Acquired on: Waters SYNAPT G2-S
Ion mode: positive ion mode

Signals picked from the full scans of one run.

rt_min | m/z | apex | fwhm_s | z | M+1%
24.19 | 726.2167 | 5.2e2 | 48 | - | -
24.19 | 149.0445 | 3.8e2 | 48 | - | -
24.19 | 787.6026 | 3.7e2 | 93 | - | -
24.19 | 228.1011 | 3.5e2 | 41 | - | -
24.19 | 753.4711 | 2.9e2 | 70 | - | -
24.19 | 358.0439 | 2.8e2 | 57 | - | -
24.19 | 231.1199 | 2.2e2 | 28 | - | -
24.25 | 380.2935 | 5.1e2 | 109 | - | -
24.25 | 259.2820 | 4.9e2 | 100 | - | -
24.25 | 523.2981 | 4.3e2 | 45 | - | -
24.25 | 193.1427 | 4.1e2 | 33 | - | -
24.25 | 838.7755 | 3.6e2 | 68 | - | -
24.25 | 567.3263 | 3.5e2 | 205 | - | -
24.25 | 526.4285 | 3.4e2 | 53 | - | -
24.31 | 763.2250 | 7.9e2 | 48 | - | -
24.31 | 723.5048 | 5.2e2 | 48 | - | -
24.31 | 694.1779 | 3.4e2 | 37 | - | -
24.31 | 264.1962 | 3.4e2 | 73 | - | -
24.31 | 307.2026 | 3.2e2 | 105 | - | -
24.31 | 129.1018 | 3.1e2 | 77 | - | -
24.31 | 584.4726 | 2.3e2 | 33 | - | -
24.39 | 207.1480 | 4.0e2 | 45 | - | -
24.39 | 167.0342 | 3.2e2 | 20 | - | -
24.39 | 238.1807 | 3.0e2 | 48 | - | -
24.39 | 690.1940 | 2.8e2 | 45 | - | -
24.39 | 561.3686 | 2.8e2 | 25 | - | -
24.39 | 393.2952 | 2.4e2 | 24 | - | -
24.39 | 665.4588 | 2.2e2 | 25 | - | -
24.45 | 271.1545 | 5.9e2 | 33 | - | -
24.45 | 821.7391 | 3.9e2 | 21 | - | -
24.45 | 224.0584 | 3.4e2 | 57 | - | -
24.45 | 547.3570 | 2.8e2 | 33 | - | -
24.45 | 831.6713 | 2.7e2 | 20 | - | -
24.53 | 329.1927 | 3.4e2 | 41 | - | -
24.53 | 665.4134 | 2.5e2 | 28 | - | -
24.59 | 294.2018 | 3.8e2 | 21 | - | -
24.59 | 468.3833 | 3.3e2 | 45 | - | -
24.67 | 689.1872 | 6.1e2 | 28 | - | -
24.67 | 702.4080 | 4.2e2 | 20 | - | -
24.72 | 540.4456 | 3.1e2 | 28 | - | -
